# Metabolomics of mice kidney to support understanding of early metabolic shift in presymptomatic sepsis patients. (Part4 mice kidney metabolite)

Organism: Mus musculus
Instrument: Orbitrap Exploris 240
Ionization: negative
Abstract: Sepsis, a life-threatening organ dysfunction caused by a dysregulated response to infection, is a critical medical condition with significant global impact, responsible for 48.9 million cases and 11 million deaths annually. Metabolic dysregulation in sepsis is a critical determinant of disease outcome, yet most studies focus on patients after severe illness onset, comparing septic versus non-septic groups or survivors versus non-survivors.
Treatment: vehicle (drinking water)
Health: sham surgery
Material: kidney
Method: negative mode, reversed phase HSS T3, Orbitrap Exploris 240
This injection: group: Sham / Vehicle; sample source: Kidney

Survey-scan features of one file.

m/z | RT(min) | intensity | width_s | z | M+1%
129.936 | 2.90 | 4.4e5 | 57 | - | -
144.923 | 2.90 | 2.7e5 | 11 | - | -
85.947 | 2.90 | 1.4e5 | 14 | - | -
119.908 | 2.90 | 1.3e5 | 13 | - | -
201.957 | 2.90 | 1.1e5 | 3 | - | -
101.934 | 2.90 | 9.9e4 | 3 | - | -
115.921 | 2.90 | 8.9e4 | 3 | - | -
99.926 | 2.90 | 8.5e4 | 5 | - | -
134.895 | 2.90 | 7.0e4 | 9 | - | -
163.847 | 2.98 | 2.6e5 | 57 | - | -
260.125 | 3.02 | 6.8e4 | 4 | - | -
245.114 | 3.05 | 3.2e5 | 5 | 1 | 11
116.929 | 3.05 | 3.1e5 | 30 | - | -
133.907 | 3.05 | 1.3e5 | 77 | - | -
102.949 | 3.06 | 2.7e5 | 11 | - | -
146.923 | 3.06 | 1.2e5 | 207 | - | -
68.996 | 3.08 | 4.7e5 | 12 | - | -
187.109 | 3.09 | 4.5e5 | 6 | 1 | 8
332.031 | 3.09 | 8.4e4 | 5 | - | -
102.934 | 3.09 | 8.1e4 | 14 | - | -
322.002 | 3.09 | 7.2e4 | 5 | - | -
311.974 | 3.09 | 6.6e4 | 6 | - | -
68.996 | 3.16 | 4.5e5 | 5 | - | -
189.871 | 3.16 | 1.5e5 | 56 | - | -
102.934 | 3.17 | 8.7e4 | 8 | - | -
317.937 | 3.17 | 8.4e4 | 5 | - | -
148.879 | 3.18 | 1.2e5 | 77 | - | -
157.863 | 3.18 | 6.2e4 | 57 | - | -
199.899 | 3.22 | 2.1e5 | 68 | - | -
102.949 | 3.23 | 2.5e5 | 8 | 1 | 4
123.878 | 3.23 | 1.1e5 | 37 | - | -
283.856 | 3.24 | 9.0e4 | 57 | - | -
187.874 | 3.26 | 2.0e5 | 57 | - | -
304.145 | 3.26 | 1.1e5 | 5 | 1 | 10
102.949 | 3.28 | 2.5e5 | 4 | - | -
213.873 | 3.29 | 1.2e5 | 57 | - | -
143.884 | 3.31 | 1.1e5 | 57 | - | -
238.875 | 3.32 | 1.6e5 | 57 | - | -
68.996 | 3.33 | 4.3e5 | 8 | - | -
245.114 | 3.36 | 6.5e4 | 7 | - | -
